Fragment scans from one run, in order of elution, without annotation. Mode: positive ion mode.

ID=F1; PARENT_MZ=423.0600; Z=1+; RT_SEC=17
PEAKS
[365.1055 100]
[80.9480 42]
[203.0538 28]
[366.1092 16]
[265.0586 16]
[264.0626 15]
[185.0422 14]
[205.0374 11]
[204.0410 11]
[165.0008 9]
[173.0294 9]
[174.0306 8]
[177.0007 8]
[175.0264 7]
[144.0198 6]
[143.0190 6]
[145.0161 6]
[260.0268 6]
[242.0157 5]
[266.0602 5]
[244.0795 5]
[234.0524 5]
[85.0285 5]
[157.0159 4]
[263.0609 4]
[261.0197 4]
[303.0083 4]
[187.0271 4]
$$$$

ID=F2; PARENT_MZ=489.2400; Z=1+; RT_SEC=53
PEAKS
[329.1267 100]
[311.1160 38]
[187.0277 33]
[205.0384 27]
[330.1305 16]
[217.0750 9]
[199.0638 8]
[312.1189 5]
[140.0681 5]
[169.0167 4]
[188.0306 2]
[239.0584 1]
$$$$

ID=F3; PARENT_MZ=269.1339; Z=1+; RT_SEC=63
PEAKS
[269.1357 100]
[114.0914 91]
[99.0444 13]
[125.0598 11]
[209.0803 8]
[109.0649 8]
[135.0804 5]
[123.0804 4]
[156.1021 4]
[97.0650 4]
[209.1177 4]
[153.0908 4]
[177.0548 4]
[191.0699 4]
[233.1172 4]
[119.0855 4]
[149.0595 4]
[97.0284 4]
[81.0699 4]
[95.0856 4]
[149.0963 4]
[107.0858 3]
[121.0646 3]
[145.1018 3]
[69.0338 3]
[95.0491 3]
[83.0493 3]
[163.0756 3]
$$$$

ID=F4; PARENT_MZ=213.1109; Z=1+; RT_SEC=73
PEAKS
[169.0859 100]
[213.1098 84]
[195.1014 82]
[151.0753 44]
[107.0855 40]
[177.0909 35]
[149.0961 35]
[153.0909 28]
[131.0855 19]
[135.0803 18]
[167.0339 17]
[123.0804 16]
[109.0648 13]
[121.1011 13]
[93.0699 11]
[170.0893 11]
[133.1012 10]
[196.1037 8]
[195.0650 8]
[105.0699 8]
[125.0596 7]
[141.0544 7]
[150.0631 6]
[79.0544 6]
[111.0803 6]
[73.0286 6]
[152.0792 6]
[167.1068 5]
$$$$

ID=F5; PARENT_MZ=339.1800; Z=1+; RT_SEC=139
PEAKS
[339.1776 100]
[153.0909 17]
[99.0440 15]
[125.0961 14]
[109.0648 13]
[123.0804 12]
[95.0491 12]
[135.0804 10]
[107.0854 9]
[95.0856 9]
[111.0804 8]
[151.0753 8]
[165.0909 8]
[93.0698 8]
[321.1685 8]
[81.0700 7]
[137.0960 7]
[303.1578 7]
[133.1012 7]
[97.0647 7]
[125.0597 7]
[149.0962 7]
[193.1222 6]
[127.0751 6]
[119.0854 6]
[85.0648 6]
[141.0911 6]
[83.0493 6]
$$$$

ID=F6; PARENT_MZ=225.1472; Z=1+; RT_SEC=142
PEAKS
[225.1463 100]
[207.1379 54]
[95.0491 22]
[99.0440 21]
[191.1067 17]
[149.0962 16]
[123.0804 15]
[71.0494 14]
[137.0961 14]
[165.1273 13]
[105.0335 13]
[109.0648 12]
[107.0855 12]
[111.0804 12]
[139.0753 11]
[189.1272 11]
[161.0961 11]
[95.0855 11]
[97.0648 11]
[167.1067 11]
[119.0855 11]
[81.0700 10]
[147.1168 10]
[105.0698 10]
[93.0699 9]
[121.1012 9]
[109.0284 9]
[163.1118 8]
$$$$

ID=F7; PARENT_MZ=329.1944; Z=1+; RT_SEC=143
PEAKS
[99.0440 100]
[167.1067 93]
[59.0496 91]
[125.0960 89]
[329.1930 85]
[149.0962 79]
[107.0855 77]
[123.0804 69]
[111.0804 69]
[293.1739 67]
[93.0699 62]
[95.0855 61]
[81.0700 60]
[71.0494 59]
[95.0491 56]
[109.0648 56]
[137.0961 55]
[109.1011 54]
[139.0753 51]
[195.1015 50]
[97.0648 50]
[125.0597 45]
[121.1012 45]
[153.0910 44]
[183.1015 43]
[127.0753 42]
[275.1634 42]
[119.0855 40]
$$$$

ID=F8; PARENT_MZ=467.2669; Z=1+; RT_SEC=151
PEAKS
[467.2644 100]
[351.1783 13]
[251.1252 11]
[125.0962 8]
[123.0803 8]
[99.0439 8]
[449.2564 7]
[151.0752 7]
[107.0491 7]
[81.0700 6]
[107.0854 6]
[95.0856 6]
[109.1012 5]
[109.0646 5]
[135.0803 5]
[309.1672 5]
[165.0902 5]
[259.0850 5]
[93.0698 5]
[409.2212 5]
[227.1271 5]
[97.0648 5]
[69.0337 5]
[413.2166 5]
[111.0802 4]
[97.1013 4]
[265.1402 4]
[85.0285 4]
$$$$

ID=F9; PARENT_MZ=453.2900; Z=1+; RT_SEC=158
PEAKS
[453.2850 100]
[435.2742 7]
[125.0960 6]
[123.0802 5]
[85.0285 5]
[95.0855 5]
[99.0440 4]
[107.0855 4]
[109.0648 4]
[81.0700 4]
[153.0906 4]
[83.0856 4]
[97.0284 3]
[93.0699 3]
[165.0909 3]
[95.0492 3]
[111.0803 3]
[109.1012 3]
[139.0752 3]
[149.0960 3]
[121.1010 3]
[137.0964 3]
[163.1116 3]
[127.0752 3]
[183.1015 3]
[135.0803 3]
[145.0501 3]
[209.1169 3]
$$$$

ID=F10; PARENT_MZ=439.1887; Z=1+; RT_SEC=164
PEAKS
[439.1940 100]
[195.0628 12]
[125.0961 11]
[149.0964 9]
[95.0855 7]
[209.0784 7]
[67.0545 7]
[107.0856 7]
[123.0802 7]
[99.0440 6]
[81.0700 6]
[95.0491 6]
[109.1011 6]
[251.1264 6]
[109.0648 6]
[97.1013 6]
[135.0804 6]
[127.0753 6]
[133.1013 5]
[93.0699 5]
[121.1012 5]
[393.2246 5]
[153.0912 5]
[111.0805 5]
[99.0804 5]
[83.0857 5]
[119.0856 5]
[85.0647 4]
$$$$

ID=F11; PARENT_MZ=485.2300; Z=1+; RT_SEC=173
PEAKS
[485.2340 100]
[439.2307 21]
[99.0440 21]
[125.0960 18]
[423.2349 16]
[107.0854 14]
[95.0854 12]
[183.1020 11]
[123.0803 11]
[165.0909 11]
[149.0960 11]
[109.0648 11]
[93.0698 10]
[135.0803 10]
[95.0491 10]
[153.0910 10]
[109.1013 9]
[127.0754 9]
[133.1010 9]
[81.0700 9]
[227.1269 8]
[121.1011 8]
[71.0494 8]
[111.0802 8]
[125.0596 8]
[139.0752 7]
[163.1115 7]
[85.0648 7]
$$$$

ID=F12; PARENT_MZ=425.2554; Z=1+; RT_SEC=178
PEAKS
[425.2530 100]
[125.0960 10]
[95.0854 10]
[99.0440 10]
[109.1012 8]
[81.0700 8]
[107.0855 8]
[111.0803 8]
[109.0647 8]
[93.0699 7]
[123.0804 7]
[97.0647 7]
[181.0843 7]
[209.1157 6]
[149.0961 6]
[135.0804 6]
[269.1353 6]
[119.0854 6]
[163.1118 6]
[83.0493 5]
[59.0495 5]
[71.0495 5]
[95.0491 5]
[121.1009 5]
[85.0649 5]
[127.0753 5]
[139.0750 4]
[99.0804 4]
$$$$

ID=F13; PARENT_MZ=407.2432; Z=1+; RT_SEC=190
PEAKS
[407.2425 100]
[125.0961 13]
[95.0855 12]
[109.1012 11]
[81.0700 9]
[107.0855 9]
[93.0698 8]
[123.0804 8]
[173.1177 8]
[67.0545 7]
[119.0856 7]
[109.0648 7]
[99.0804 7]
[99.0440 7]
[155.1067 6]
[229.1426 6]
[121.1010 6]
[165.0910 6]
[149.0961 6]
[137.0961 6]
[135.0805 6]
[97.1012 5]
[83.0856 5]
[133.1012 5]
[111.0804 5]
[71.0858 5]
[153.0910 5]
[333.2036 5]
$$$$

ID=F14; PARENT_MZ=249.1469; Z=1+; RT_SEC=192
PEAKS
[249.1464 100]
[81.0700 17]
[231.1380 17]
[95.0854 16]
[121.1012 16]
[119.0855 15]
[133.1012 14]
[107.0855 12]
[145.1013 12]
[93.0699 11]
[131.0855 11]
[109.0647 11]
[121.0646 11]
[105.0699 10]
[67.0545 10]
[191.1065 10]
[163.1117 10]
[109.1011 9]
[189.1272 9]
[161.0959 8]
[147.1167 8]
[79.0543 8]
[173.0958 8]
[135.0804 8]
[149.0961 7]
[91.0543 7]
[123.0802 7]
[99.0441 7]
$$$$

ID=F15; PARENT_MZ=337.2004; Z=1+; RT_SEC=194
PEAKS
[337.1982 100]
[95.0855 43]
[125.0961 42]
[81.0700 40]
[107.0855 39]
[93.0699 33]
[109.0648 29]
[291.1956 29]
[99.0804 28]
[123.0804 27]
[319.1898 25]
[85.0649 25]
[99.0440 24]
[121.1012 23]
[167.1068 23]
[151.1118 23]
[149.0962 22]
[133.1011 22]
[109.1011 22]
[71.0858 20]
[95.0491 20]
[127.1118 20]
[153.0909 19]
[97.0647 19]
[79.0544 18]
[105.0698 17]
[119.0855 17]
[301.1789 17]
$$$$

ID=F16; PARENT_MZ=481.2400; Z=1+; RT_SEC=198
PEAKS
[125.0961 100]
[95.0854 72]
[107.0856 67]
[123.0420 67]
[81.0700 61]
[93.0699 61]
[109.0648 58]
[123.0804 52]
[109.1012 52]
[99.0441 51]
[107.0491 50]
[149.0960 49]
[119.0855 49]
[127.1117 49]
[135.0805 47]
[133.1012 47]
[97.1012 45]
[99.0803 44]
[85.0649 42]
[155.1067 42]
[153.0910 42]
[121.1011 41]
[147.1166 40]
[165.0907 40]
[95.0491 38]
[71.0494 37]
[67.0546 36]
[193.1222 36]
$$$$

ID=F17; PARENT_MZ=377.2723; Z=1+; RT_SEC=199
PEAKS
[173.1175 100]
[125.0960 94]
[81.0700 84]
[109.1012 80]
[155.1066 78]
[107.0855 77]
[93.0698 77]
[121.1011 75]
[195.1378 74]
[95.0855 74]
[99.0804 68]
[127.1117 60]
[183.1016 59]
[67.0545 55]
[133.1012 54]
[149.1325 47]
[123.0804 47]
[149.0960 45]
[83.0856 45]
[85.0648 42]
[111.0803 42]
[99.0439 42]
[151.1118 40]
[119.0854 40]
[277.2157 40]
[137.0961 40]
[147.1168 37]
[149.0596 36]
$$$$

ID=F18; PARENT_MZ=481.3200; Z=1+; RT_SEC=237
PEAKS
[481.3177 100]
[95.0855 16]
[125.0962 15]
[107.0856 14]
[109.1012 13]
[93.0699 12]
[81.0700 12]
[133.1011 11]
[99.0803 10]
[183.1012 10]
[97.1012 9]
[123.0805 9]
[99.0441 9]
[119.0855 8]
[151.1116 8]
[121.1012 8]
[67.0546 8]
[69.0701 7]
[127.1116 7]
[153.0910 7]
[163.1118 7]
[149.0963 7]
[135.0804 7]
[71.0858 7]
[89.0599 7]
[135.1169 7]
[111.0803 7]
[145.1012 7]
$$$$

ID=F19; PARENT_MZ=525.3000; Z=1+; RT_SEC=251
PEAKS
[525.2976 100]
[125.0961 43]
[95.0856 43]
[109.1013 42]
[89.0598 39]
[107.0856 39]
[93.0700 36]
[81.0700 33]
[121.1012 29]
[127.1118 29]
[57.0704 27]
[71.0858 26]
[97.1013 26]
[155.1069 24]
[163.1121 22]
[133.1010 22]
[227.2006 21]
[71.0495 21]
[83.0857 20]
[149.0963 20]
[119.0855 20]
[99.0805 20]
[135.0804 20]
[151.1121 20]
[153.0910 20]
[69.0702 19]
[111.0804 19]
[147.1168 18]
$$$$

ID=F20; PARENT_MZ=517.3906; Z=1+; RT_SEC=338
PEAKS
[261.1460 100]
[517.3868 56]
[262.1489 13]
[81.0697 4]
[441.6944 3]
[468.9873 3]
[393.0374 3]
[138.9513 3]
[71.0861 2]
[101.0253 2]
[50.0610 2]
$$$$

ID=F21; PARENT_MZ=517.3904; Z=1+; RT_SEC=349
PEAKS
[233.1148 100]
[363.1707 21]
[517.3878 16]
[419.2345 14]
[251.0469 14]
[307.1089 13]
[234.1182 11]
[364.1779 5]
[420.2369 4]
[57.0704 3]
[132.0549 3]
[126.0302 3]
[85.1011 3]
[173.0026 3]
[161.1933 3]
[107.9972 3]
[58.0513 2]
$$$$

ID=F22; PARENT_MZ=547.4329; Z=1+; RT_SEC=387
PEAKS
[263.1615 100]
[547.4326 22]
[264.1650 14]
[90.9767 1]
[438.0843 1]
$$$$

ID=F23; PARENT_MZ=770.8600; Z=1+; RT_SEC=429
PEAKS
[226.9514 100]
[158.9641 59]
[90.9764 41]
[362.9258 18]
[59.0497 7]
[430.9172 5]
[588.1262 4]
[294.9373 4]
[736.2009 4]
[577.6376 4]
[438.3132 4]
[472.1706 4]
[140.9420 4]
[154.9674 3]
[57.9496 3]
$$$$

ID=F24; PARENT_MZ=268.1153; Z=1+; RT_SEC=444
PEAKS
[186.1125 100]
[172.0968 68]
[90.9766 63]
[101.0597 55]
[87.0441 48]
[268.1151 22]
[158.9643 16]
[187.1159 9]
[194.0793 5]
[173.1002 5]
[208.0944 5]
[98.9842 4]
[132.9870 4]
[102.0630 3]
[73.0286 3]
[86.0601 3]
[198.9956 1]
[57.0340 1]
$$$$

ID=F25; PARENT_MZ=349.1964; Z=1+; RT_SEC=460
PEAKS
[349.1928 100]
[213.0112 9]
[86.0601 7]
[264.1747 5]
[87.0438 4]
[194.0971 4]
[154.1296 4]
[239.2667 4]
[151.0967 4]
[93.0699 4]
[111.9115 3]
[53.8920 3]
$$$$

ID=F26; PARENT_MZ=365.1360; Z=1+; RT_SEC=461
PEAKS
[365.1363 100]
[90.9767 94]
[158.9641 34]
[91.9800 16]
[159.9676 14]
[92.9810 8]
[160.9684 7]
[227.9558 6]
[226.9512 5]
[87.0442 4]
[320.1637 3]
[243.0987 3]
[100.0756 2]
[86.0601 1]
[203.0518 1]
$$$$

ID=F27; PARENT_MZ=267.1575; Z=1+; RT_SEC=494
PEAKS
[267.1565 100]
[209.1172 32]
[99.0441 21]
[249.1477 17]
[191.1068 12]
[125.0598 11]
[231.1376 10]
[59.0494 10]
[109.0648 9]
[244.8856 9]
[95.0853 9]
[131.0850 9]
[189.1269 8]
[149.0959 8]
[83.0492 8]
[167.1069 8]
[121.0648 8]
[135.0803 7]
[81.0700 7]
[105.0695 7]
[121.1016 6]
[123.0809 5]
[173.0960 4]
[145.1006 4]
[109.1011 4]
[137.0954 4]
[119.0855 4]
[143.0860 4]
$$$$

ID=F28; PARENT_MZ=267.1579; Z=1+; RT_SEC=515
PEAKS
[267.1564 100]
[209.1171 25]
[249.1474 18]
[99.0442 17]
[231.1376 13]
[59.0496 12]
[107.0854 11]
[83.0491 9]
[189.1271 9]
[191.1061 8]
[167.1064 8]
[123.0803 8]
[95.0854 8]
[149.0957 5]
[213.1272 5]
[93.0695 4]
[125.0597 4]
[121.1011 4]
[69.0702 4]
[81.0699 3]
[207.1381 3]
[71.0492 3]
[97.0650 3]
[83.0856 3]
[85.0643 3]
[135.0806 3]
[173.0960 3]
[105.0699 3]
$$$$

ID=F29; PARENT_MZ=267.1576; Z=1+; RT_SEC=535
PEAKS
[267.1565 100]
[209.1176 28]
[99.0441 18]
[249.1486 15]
[231.1382 13]
[59.0496 13]
[123.0805 11]
[189.1275 10]
[109.0648 10]
[167.1067 9]
[135.0806 9]
[81.0701 9]
[125.0603 5]
[191.1072 5]
[111.0808 5]
[71.0497 5]
[101.0597 5]
[149.0959 4]
[107.0856 4]
[147.1178 4]
[121.1013 4]
[127.0752 4]
[97.0650 4]
[171.1169 3]
[119.0856 3]
[85.0651 3]
[95.0493 3]
[117.0909 3]
$$$$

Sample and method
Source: Homo sapiens
Mass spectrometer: Q Exactive
Material: oral cavity swab
Extract: ethanol-water (9:1)
Time: day 3
Method: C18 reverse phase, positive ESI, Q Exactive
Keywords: SEED, untargeted metabolomics, fecal
MassIVE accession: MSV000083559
